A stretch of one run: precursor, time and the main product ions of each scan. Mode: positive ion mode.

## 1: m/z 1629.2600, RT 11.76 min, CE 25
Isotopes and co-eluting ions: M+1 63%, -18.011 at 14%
```text
* <86.097, 4>
* <184.073, 100>
* <185.076, 6>
* <198.089, 2>
* <814.630, 12>
* <815.633, 12>
* <1629.257, 4>
```

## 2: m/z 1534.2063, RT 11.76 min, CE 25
```text
* <86.097, 3>
* <184.073, 100>
* <746.604, 13>
* <788.614, 8>
* <1534.209, 4>
```

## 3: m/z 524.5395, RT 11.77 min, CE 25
```text
* <83.086, 2>
* <86.097, 3>
* <97.102, 4>
* <104.107, 46>
* <111.117, 2>
* <184.073, 65>
* <256.263, 29>
* <268.299, 100>
* <286.310, 20>
* <506.360, 10>
* <506.529, 58>
* <524.540, 23>
```

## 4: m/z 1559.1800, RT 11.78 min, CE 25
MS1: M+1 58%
```text
* <86.097, 3>
* <184.073, 100>
* <185.076, 6>
* <788.614, 12>
* <789.618, 12>
```

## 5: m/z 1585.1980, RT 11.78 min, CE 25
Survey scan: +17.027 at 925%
```text
* <86.097, 4>
* <184.073, 100>
* <185.076, 6>
* <788.615, 4>
* <789.618, 4>
* <797.622, 2>
* <814.633, 6>
* <815.635, 6>
```

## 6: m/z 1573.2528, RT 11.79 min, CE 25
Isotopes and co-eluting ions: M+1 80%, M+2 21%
```text
* <86.097, 4>
* <184.073, 100>
* <785.650, 4>
* <788.614, 7>
* <1573.253, 3>
```

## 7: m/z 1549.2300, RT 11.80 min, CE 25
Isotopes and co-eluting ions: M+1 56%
```text
* <86.097, 3>
* <184.073, 100>
* <185.076, 7>
* <198.089, 2>
* <760.615, 6>
* <761.619, 5>
* <788.614, 4>
* <789.618, 4>
* <1549.222, 4>
```

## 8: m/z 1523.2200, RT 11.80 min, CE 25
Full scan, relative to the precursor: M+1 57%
```text
* <86.097, 3>
* <184.073, 100>
* <185.076, 7>
* <734.604, 8>
* <735.608, 7>
* <788.614, 4>
* <789.618, 5>
* <1523.214, 5>
```

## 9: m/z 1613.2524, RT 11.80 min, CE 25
```text
* <86.097, 7>
* <104.107, 2>
* <184.073, 100>
* <185.076, 8>
* <198.089, 5>
* <504.344, 4>
* <798.635, 5>
* <799.638, 5>
* <814.630, 3>
* <815.633, 3>
* <1613.242, 4>
```

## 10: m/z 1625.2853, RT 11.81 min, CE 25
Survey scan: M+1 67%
```text
* <86.097, 8>
* <146.981, 8>
* <184.073, 100>
* <198.089, 3>
* <627.531, 4>
* <653.547, 4>
* <654.550, 3>
* <751.523, 3>
* <777.539, 3>
* <810.597, 6>
* <811.606, 5>
* <814.631, 8>
* <836.612, 6>
* <837.616, 6>
```

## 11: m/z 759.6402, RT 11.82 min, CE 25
```text
* <86.097, 3>
* <184.073, 100>
* <185.076, 6>
* <618.552, 2>
```

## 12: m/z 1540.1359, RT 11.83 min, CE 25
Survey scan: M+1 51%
```text
* <86.097, 3>
* <95.086, 3>
* <146.981, 3>
* <184.073, 27>
* <205.195, 2>
* <271.241, 2>
* <332.294, 2>
* <341.304, 31>
* <629.549, 100>
* <630.551, 2>
* <770.567, 3>
* <810.599, 3>
* <811.603, 2>
```

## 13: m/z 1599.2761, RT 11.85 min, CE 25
```text
* <86.097, 5>
* <146.981, 3>
* <184.073, 100>
* <198.089, 2>
* <627.531, 2>
* <785.647, 2>
* <788.615, 4>
* <810.597, 4>
* <811.598, 4>
* <814.631, 4>
* <1599.261, 3>
```

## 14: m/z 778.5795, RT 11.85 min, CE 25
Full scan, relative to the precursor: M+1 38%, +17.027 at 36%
```text
* <81.070, 3>
* <86.097, 3>
* <93.070, 3>
* <95.086, 3>
* <146.981, 10>
* <184.073, 100>
* <185.076, 26>
* <186.077, 10>
* <359.257, 9>
* <387.288, 24>
* <392.292, 7>
* <420.322, 4>
* <632.568, 3>
* <654.550, 10>
```

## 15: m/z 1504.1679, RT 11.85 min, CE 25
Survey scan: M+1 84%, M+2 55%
```text
* <86.097, 3>
* <184.073, 100>
* <760.616, 2>
* <788.615, 15>
```

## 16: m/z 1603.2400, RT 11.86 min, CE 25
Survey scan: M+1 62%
```text
* <86.097, 4>
* <184.073, 100>
* <185.076, 7>
* <198.088, 2>
* <788.614, 6>
* <789.618, 6>
* <814.630, 6>
* <815.633, 6>
* <1603.241, 4>
```

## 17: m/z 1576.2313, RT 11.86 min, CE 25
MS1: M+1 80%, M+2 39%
```text
* <86.097, 4>
* <184.073, 100>
* <185.076, 4>
* <788.614, 17>
* <1576.230, 5>
```

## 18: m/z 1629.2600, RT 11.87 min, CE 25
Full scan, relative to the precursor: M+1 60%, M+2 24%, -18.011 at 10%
```text
* <86.097, 4>
* <184.073, 100>
* <185.076, 6>
* <198.089, 2>
* <814.631, 10>
* <815.634, 10>
* <1629.257, 4>
```

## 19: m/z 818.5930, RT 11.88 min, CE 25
```text
* <86.097, 6>
* <146.982, 2>
* <184.073, 100>
* <185.076, 29>
* <186.077, 26>
* <187.081, 5>
* <633.580, 21>
* <759.527, 4>
```

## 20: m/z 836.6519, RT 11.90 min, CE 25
```text
* <86.097, 29>
* <95.086, 3>
* <146.981, 89>
* <184.073, 56>
* <467.253, 2>
* <631.564, 29>
* <653.546, 100>
* <777.538, 65>
```

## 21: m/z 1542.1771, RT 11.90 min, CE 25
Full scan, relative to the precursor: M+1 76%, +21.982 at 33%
```text
* <86.097, 4>
* <146.982, 4>
* <184.073, 100>
* <204.087, 2>
* <723.524, 3>
* <782.596, 5>
* <788.617, 3>
* <814.635, 13>
```

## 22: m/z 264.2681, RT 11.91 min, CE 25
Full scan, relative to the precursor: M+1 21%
```text
* <82.066, 1>
* <264.268, 100>
```

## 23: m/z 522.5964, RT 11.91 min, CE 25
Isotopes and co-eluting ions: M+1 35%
```text
* <104.107, 1>
* <184.073, 2>
* <504.507, 1>
* <522.596, 100>
```

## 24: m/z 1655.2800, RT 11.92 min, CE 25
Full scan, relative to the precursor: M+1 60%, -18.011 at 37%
```text
* <86.097, 5>
* <184.073, 100>
* <185.076, 6>
* <198.088, 2>
* <814.631, 6>
* <815.633, 5>
* <840.646, 5>
* <841.649, 5>
* <1655.276, 3>
```

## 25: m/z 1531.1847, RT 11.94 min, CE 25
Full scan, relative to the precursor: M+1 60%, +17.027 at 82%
```text
* <86.097, 4>
* <146.982, 4>
* <184.073, 100>
* <185.076, 5>
* <605.550, 2>
* <631.563, 2>
* <810.597, 3>
* <811.593, 4>
* <814.629, 3>
* <815.636, 3>
```

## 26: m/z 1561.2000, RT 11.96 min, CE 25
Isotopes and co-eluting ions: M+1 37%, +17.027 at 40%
```text
* <86.097, 4>
* <184.073, 100>
* <185.077, 7>
* <814.633, 7>
* <815.636, 8>
```

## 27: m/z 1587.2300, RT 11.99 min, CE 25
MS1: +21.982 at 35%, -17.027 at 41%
```text
* <86.097, 3>
* <184.073, 100>
* <185.076, 6>
* <840.647, 7>
* <841.650, 8>
```

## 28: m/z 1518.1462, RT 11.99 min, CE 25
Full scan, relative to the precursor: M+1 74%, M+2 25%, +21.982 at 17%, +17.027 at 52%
```text
* <81.070, 2>
* <83.086, 2>
* <95.086, 3>
* <97.101, 2>
* <109.101, 2>
* <184.073, 17>
* <265.252, 4>
* <293.284, 2>
* <605.549, 89>
* <606.553, 2>
* <631.564, 100>
* <772.600, 3>
* <1225.825, 4>
* <1226.829, 20>
```

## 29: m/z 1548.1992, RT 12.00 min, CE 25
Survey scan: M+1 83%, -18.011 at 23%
```text
* <86.097, 3>
* <184.073, 100>
* <760.603, 3>
* <788.615, 3>
* <802.631, 15>
```

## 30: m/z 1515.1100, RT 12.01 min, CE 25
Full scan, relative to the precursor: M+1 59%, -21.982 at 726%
```text
* <120.966, 28>
* <164.008, 97>
* <165.012, 3>
* <184.073, 10>
* <204.087, 3>
* <441.236, 3>
* <605.549, 25>
* <606.553, 21>
* <627.531, 40>
* <628.534, 37>
* <725.507, 29>
* <726.511, 26>
* <768.550, 100>
* <769.553, 99>
```

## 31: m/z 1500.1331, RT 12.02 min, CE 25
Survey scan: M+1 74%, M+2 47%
```text
* <81.070, 2>
* <95.086, 4>
* <184.073, 2>
* <265.251, 2>
* <363.289, 24>
* <364.260, 7>
* <365.304, 3>
* <391.320, 20>
* <392.291, 9>
* <605.549, 100>
* <613.554, 5>
* <631.564, 2>
* <754.573, 3>
```

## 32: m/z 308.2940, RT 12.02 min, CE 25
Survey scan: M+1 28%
```text
* <308.294, 100>
```

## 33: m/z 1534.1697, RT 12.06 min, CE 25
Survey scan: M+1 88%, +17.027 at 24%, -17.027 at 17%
```text
* <86.097, 2>
* <184.073, 100>
* <185.077, 3>
* <787.643, 2>
* <788.615, 18>
```

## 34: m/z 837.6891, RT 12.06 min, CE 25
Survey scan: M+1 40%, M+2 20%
```text
* <86.097, 6>
* <146.981, 7>
* <184.073, 100>
* <185.077, 5>
* <632.570, 2>
* <654.550, 8>
* <778.544, 5>
```

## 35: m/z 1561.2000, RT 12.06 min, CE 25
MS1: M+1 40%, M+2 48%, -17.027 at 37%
```text
* <86.097, 3>
* <184.073, 100>
* <185.077, 6>
* <814.630, 10>
* <815.634, 11>
```

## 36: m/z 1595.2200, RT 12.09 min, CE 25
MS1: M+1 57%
```text
* <86.097, 3>
* <184.073, 100>
* <185.077, 6>
* <848.650, 9>
* <849.654, 10>
```

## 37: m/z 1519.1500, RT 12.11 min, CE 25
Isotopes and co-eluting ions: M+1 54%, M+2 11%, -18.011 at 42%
```text
* <86.097, 3>
* <95.086, 3>
* <184.073, 100>
* <185.077, 6>
* <265.252, 3>
* <605.549, 44>
* <606.553, 37>
* <631.565, 49>
* <632.568, 47>
* <746.598, 3>
* <747.604, 3>
* <772.618, 9>
* <773.622, 9>
```

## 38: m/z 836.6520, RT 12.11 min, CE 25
```text
* <86.097, 18>
* <146.982, 38>
* <184.073, 100>
* <341.305, 3>
* <631.565, 11>
* <653.547, 56>
* <777.538, 31>
```

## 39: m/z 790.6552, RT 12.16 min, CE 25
```text
* <86.097, 3>
* <184.073, 100>
* <185.076, 23>
* <186.077, 9>
* <250.253, 3>
* <262.252, 40>
* <264.268, 7>
* <280.263, 3>
* <605.550, 3>
* <610.591, 5>
* <612.608, 2>
* <628.602, 2>
* <790.661, 12>
```

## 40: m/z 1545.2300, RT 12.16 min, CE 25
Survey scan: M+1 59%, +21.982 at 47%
```text
* <86.097, 3>
* <184.073, 100>
* <185.077, 4>
* <746.604, 3>
* <772.620, 6>
* <773.623, 6>
* <799.658, 2>
* <1545.240, 3>
```

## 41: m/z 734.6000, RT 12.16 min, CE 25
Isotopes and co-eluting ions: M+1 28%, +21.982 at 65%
```text
* <86.097, 2>
* <184.073, 100>
* <185.077, 3>
* <593.549, 6>
```

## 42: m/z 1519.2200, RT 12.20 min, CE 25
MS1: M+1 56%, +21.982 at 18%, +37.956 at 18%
```text
* <86.097, 3>
* <184.073, 100>
* <185.077, 6>
* <746.604, 6>
* <747.608, 6>
* <772.620, 7>
* <773.624, 7>
* <1519.223, 3>
```

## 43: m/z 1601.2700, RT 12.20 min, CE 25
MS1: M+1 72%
```text
* <86.097, 4>
* <184.073, 100>
* <185.077, 5>
* <772.620, 3>
* <773.624, 2>
* <799.657, 2>
* <802.631, 3>
* <828.647, 3>
* <829.651, 3>
* <1601.268, 3>
```

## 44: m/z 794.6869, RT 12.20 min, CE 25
```text
* <81.070, 4>
* <86.097, 24>
* <95.086, 5>
* <121.101, 3>
* <146.981, 68>
* <164.008, 4>
* <184.073, 9>
* <264.268, 10>
* <279.268, 5>
* <307.299, 14>
* <589.554, 12>
* <611.536, 14>
* <735.528, 100>
* <736.535, 5>
```

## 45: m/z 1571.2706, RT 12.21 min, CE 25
```text
* <86.097, 4>
* <184.073, 100>
* <185.076, 3>
* <772.620, 7>
* <773.624, 2>
* <798.636, 3>
* <799.655, 5>
* <1571.267, 3>
```

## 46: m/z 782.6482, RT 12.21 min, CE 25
```text
* <86.097, 17>
* <146.982, 41>
* <184.073, 100>
* <185.077, 8>
* <262.252, 47>
* <264.268, 7>
* <389.304, 7>
* <390.308, 14>
* <391.311, 9>
* <577.517, 13>
* <599.499, 32>
* <602.586, 9>
* <723.495, 28>
* <764.637, 6>
```

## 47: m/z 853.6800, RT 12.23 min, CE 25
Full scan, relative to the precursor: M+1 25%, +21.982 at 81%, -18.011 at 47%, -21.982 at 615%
```text
* <86.097, 18>
* <125.000, 2>
* <146.981, 12>
* <162.956, 3>
* <184.073, 85>
* <185.077, 24>
* <186.078, 15>
* <670.609, 100>
* <794.603, 44>
* <853.675, 53>
```

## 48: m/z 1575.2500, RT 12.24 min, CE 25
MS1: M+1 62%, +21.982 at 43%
```text
* <86.097, 4>
* <184.073, 100>
* <185.077, 7>
* <772.620, 5>
* <773.624, 5>
* <802.630, 6>
* <803.634, 5>
* <1575.248, 4>
```

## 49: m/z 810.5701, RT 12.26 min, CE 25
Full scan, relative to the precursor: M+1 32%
```text
* <86.097, 15>
* <146.981, 16>
* <162.955, 15>
* <184.073, 100>
* <605.548, 5>
* <627.526, 13>
* <751.506, 28>
```

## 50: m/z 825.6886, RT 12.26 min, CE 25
```text
* <86.097, 7>
* <146.981, 12>
* <184.073, 100>
* <185.077, 5>
* <620.569, 4>
* <642.550, 11>
* <766.543, 9>
```

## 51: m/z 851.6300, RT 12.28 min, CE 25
```text
* <86.097, 5>
* <146.981, 6>
* <184.073, 100>
* <185.076, 13>
* <668.568, 6>
* <792.559, 4>
```

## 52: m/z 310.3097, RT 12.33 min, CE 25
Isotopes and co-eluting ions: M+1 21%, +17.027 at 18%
```text
* <293.228, 1>
* <310.309, 100>
```

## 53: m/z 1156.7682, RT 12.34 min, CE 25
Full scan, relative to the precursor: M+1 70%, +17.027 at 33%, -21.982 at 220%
```text
* <994.714, 10>
* <1156.766, 100>
```

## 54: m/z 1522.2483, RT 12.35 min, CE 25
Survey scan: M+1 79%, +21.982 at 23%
```text
* <86.097, 3>
* <184.073, 100>
* <185.077, 3>
* <198.089, 3>
* <748.620, 11>
* <774.635, 10>
* <1522.247, 5>
```

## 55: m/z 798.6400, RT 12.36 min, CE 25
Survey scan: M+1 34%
```text
* <86.097, 3>
* <184.073, 100>
* <798.636, 7>
```

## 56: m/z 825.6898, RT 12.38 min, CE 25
```text
* <86.097, 4>
* <184.073, 100>
* <185.076, 7>
```

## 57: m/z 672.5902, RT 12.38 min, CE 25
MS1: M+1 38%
```text
* <89.060, 10>
* <95.086, 4>
* <121.101, 6>
* <133.086, 12>
* <273.066, 6>
* <297.024, 4>
* <301.854, 9>
* <312.237, 4>
* <431.479, 5>
* <672.588, 100>
```

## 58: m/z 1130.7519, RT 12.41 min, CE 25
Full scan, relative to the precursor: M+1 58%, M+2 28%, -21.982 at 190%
```text
* <968.698, 10>
* <1130.750, 100>
```

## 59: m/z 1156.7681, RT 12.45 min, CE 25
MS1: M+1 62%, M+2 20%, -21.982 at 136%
```text
* <994.714, 10>
* <1156.767, 100>
```

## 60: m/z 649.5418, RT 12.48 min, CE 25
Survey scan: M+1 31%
```text
* <264.267, 100>
* <265.272, 71>
```

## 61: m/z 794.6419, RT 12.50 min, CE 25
```text
* <86.097, 11>
* <120.966, 7>
* <146.982, 20>
* <164.008, 16>
* <184.073, 100>
* <307.299, 4>
* <589.552, 4>
* <611.537, 5>
* <631.565, 5>
* <653.547, 19>
* <735.528, 31>
* <751.524, 7>
```

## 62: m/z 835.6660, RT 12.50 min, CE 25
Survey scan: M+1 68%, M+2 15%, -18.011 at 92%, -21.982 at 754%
```text
* <86.096, 15>
* <146.982, 13>
* <184.073, 13>
* <612.607, 2>
* <652.599, 100>
* <776.591, 87>
* <835.661, 56>
```

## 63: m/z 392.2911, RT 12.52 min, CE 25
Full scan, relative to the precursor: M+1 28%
```text
* <149.023, 2>
* <294.315, 73>
* <392.291, 100>
```

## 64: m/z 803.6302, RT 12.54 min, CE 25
```text
* <86.097, 4>
* <184.073, 100>
* <185.076, 25>
* <186.077, 14>
```

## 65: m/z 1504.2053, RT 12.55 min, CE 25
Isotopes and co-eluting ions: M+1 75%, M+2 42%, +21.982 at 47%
```text
* <86.097, 2>
* <184.073, 100>
* <632.566, 3>
* <774.522, 57>
* <800.636, 4>
* <1213.825, 15>
```

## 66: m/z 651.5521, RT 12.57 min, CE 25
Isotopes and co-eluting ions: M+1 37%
```text
* <651.551, 100>
```

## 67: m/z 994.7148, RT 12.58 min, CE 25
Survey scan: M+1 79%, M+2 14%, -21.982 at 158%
```text
* <184.073, 1>
* <832.659, 1>
* <994.712, 100>
```

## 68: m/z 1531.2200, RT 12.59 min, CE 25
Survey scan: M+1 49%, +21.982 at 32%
```text
* <86.097, 3>
* <184.073, 100>
* <185.076, 6>
* <800.662, 9>
* <801.666, 11>
```

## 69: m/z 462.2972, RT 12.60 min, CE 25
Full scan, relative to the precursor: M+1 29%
```text
* <155.010, 79>
* <178.824, 9>
* <179.091, 11>
* <265.253, 38>
* <308.294, 33>
* <339.291, 12>
* <419.255, 21>
* <419.994, 18>
* <462.296, 100>
```

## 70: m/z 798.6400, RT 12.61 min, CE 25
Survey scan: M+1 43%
```text
* <86.097, 3>
* <184.073, 100>
* <657.581, 7>
* <798.635, 7>
```

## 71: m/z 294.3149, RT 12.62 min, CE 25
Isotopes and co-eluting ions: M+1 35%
```text
* <84.081, 1>
* <294.315, 100>
```

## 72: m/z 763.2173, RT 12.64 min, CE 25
```text
* <86.097, 3>
* <184.073, 100>
* <185.076, 10>
```

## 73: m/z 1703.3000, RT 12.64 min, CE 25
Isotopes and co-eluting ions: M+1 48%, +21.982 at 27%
```text
* <252.268, 8>
* <264.268, 100>
* <265.273, 22>
* <282.278, 12>
* <339.289, 78>
* <340.292, 22>
* <392.291, 30>
* <393.295, 8>
* <612.606, 12>
* <613.609, 9>
* <630.617, 46>
* <631.620, 37>
* <954.723, 14>
* <955.725, 16>
```

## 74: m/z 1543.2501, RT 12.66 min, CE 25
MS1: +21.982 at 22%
```text
* <86.097, 2>
* <184.073, 100>
* <813.683, 8>
```

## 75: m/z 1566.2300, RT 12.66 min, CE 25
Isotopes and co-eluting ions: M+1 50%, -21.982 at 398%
```text
* <86.097, 24>
* <146.981, 10>
* <184.073, 47>
* <185.076, 4>
* <652.599, 74>
* <653.602, 71>
* <776.591, 86>
* <777.594, 89>
* <835.664, 92>
* <836.667, 100>
* <1566.241, 4>
```

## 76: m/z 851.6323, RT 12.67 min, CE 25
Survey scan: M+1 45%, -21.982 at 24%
```text
* <86.097, 15>
* <162.955, 26>
* <184.073, 100>
* <185.076, 12>
* <668.573, 8>
* <792.565, 42>
* <851.645, 27>
```

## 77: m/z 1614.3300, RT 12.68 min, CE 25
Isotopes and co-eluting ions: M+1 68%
```text
* <86.097, 4>
* <184.073, 100>
* <185.076, 6>
* <800.651, 6>
* <801.655, 6>
* <813.683, 2>
* <814.684, 2>
* <1614.328, 2>
```

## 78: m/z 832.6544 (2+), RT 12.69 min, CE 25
```text
* <86.097, 12>
* <184.073, 100>
* <441.335, 6>
* <517.851, 10>
* <612.606, 25>
* <613.610, 5>
* <630.617, 20>
* <631.620, 5>
* <792.556, 5>
* <803.119, 16>
* <803.619, 11>
* <832.657, 79>
* <975.621, 28>
* <976.625, 7>
```

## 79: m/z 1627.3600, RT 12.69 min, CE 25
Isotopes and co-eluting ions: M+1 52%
```text
* <86.097, 3>
* <184.073, 100>
* <185.077, 6>
* <813.683, 4>
* <814.686, 4>
```

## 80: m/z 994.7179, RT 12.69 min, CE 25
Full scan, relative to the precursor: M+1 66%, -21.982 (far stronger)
```text
* <184.073, 1>
* <832.661, 1>
* <994.713, 100>
```

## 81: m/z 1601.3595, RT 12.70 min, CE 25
```text
* <86.097, 3>
* <184.073, 100>
* <185.077, 6>
* <787.667, 2>
* <788.665, 2>
* <813.683, 2>
* <814.686, 2>
```

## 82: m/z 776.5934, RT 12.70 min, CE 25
```text
* <86.097, 3>
* <146.982, 12>
* <184.073, 89>
* <185.077, 19>
* <186.077, 6>
* <612.606, 3>
* <652.599, 100>
* <776.591, 59>
```

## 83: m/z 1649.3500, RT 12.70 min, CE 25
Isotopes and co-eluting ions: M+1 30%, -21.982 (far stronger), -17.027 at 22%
```text
* <86.097, 27>
* <146.981, 12>
* <184.073, 8>
* <198.089, 8>
* <652.599, 91>
* <653.602, 69>
* <654.607, 2>
* <776.591, 95>
* <777.594, 78>
* <778.597, 3>
* <835.664, 100>
* <836.667, 93>
* <837.670, 3>
* <1649.340, 5>
```

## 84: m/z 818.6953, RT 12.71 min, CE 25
```text
* <86.097, 3>
* <184.073, 100>
* <185.076, 24>
* <186.077, 12>
```

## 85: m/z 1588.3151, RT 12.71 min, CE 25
```text
* <86.097, 3>
* <184.073, 100>
* <185.077, 6>
* <774.636, 5>
* <775.640, 5>
* <1588.311, 2>
```

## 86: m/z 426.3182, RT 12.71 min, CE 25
```text
* <86.097, 6>
* <180.957, 4>
* <184.073, 6>
* <198.968, 10>
* <216.978, 3>
* <240.030, 6>
* <258.041, 6>
* <264.268, 18>
* <265.271, 3>
* <294.196, 3>
* <307.205, 3>
* <417.313, 45>
* <417.815, 18>
* <426.319, 100>
```

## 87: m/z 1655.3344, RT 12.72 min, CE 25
```text
* <86.097, 4>
* <104.107, 2>
* <184.073, 100>
* <813.682, 5>
* <842.661, 9>
```

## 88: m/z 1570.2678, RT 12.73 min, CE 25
```text
* <86.097, 3>
* <184.073, 100>
* <185.077, 6>
* <813.681, 4>
* <814.686, 5>
```

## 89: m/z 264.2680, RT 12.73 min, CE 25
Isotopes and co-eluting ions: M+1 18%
```text
* <82.066, 1>
* <264.268, 100>
```

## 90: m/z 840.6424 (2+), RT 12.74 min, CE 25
```text
* <86.097, 4>
* <104.107, 4>
* <146.982, 5>
* <184.073, 100>
* <185.077, 8>
* <211.033, 3>
* <525.333, 5>
* <525.835, 5>
* <657.569, 5>
* <781.562, 5>
* <840.639, 17>
```

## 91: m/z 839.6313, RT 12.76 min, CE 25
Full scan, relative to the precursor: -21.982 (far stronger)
```text
* <86.097, 8>
* <146.981, 15>
* <184.073, 100>
* <634.584, 5>
* <656.564, 12>
* <780.559, 10>
* <839.632, 14>
```

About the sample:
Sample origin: Homo sapiens
Instrument: ABI Sciex 6600 TripleTOF
Material: Cultured cells
Genotype: circLARP2 knockout
Strain: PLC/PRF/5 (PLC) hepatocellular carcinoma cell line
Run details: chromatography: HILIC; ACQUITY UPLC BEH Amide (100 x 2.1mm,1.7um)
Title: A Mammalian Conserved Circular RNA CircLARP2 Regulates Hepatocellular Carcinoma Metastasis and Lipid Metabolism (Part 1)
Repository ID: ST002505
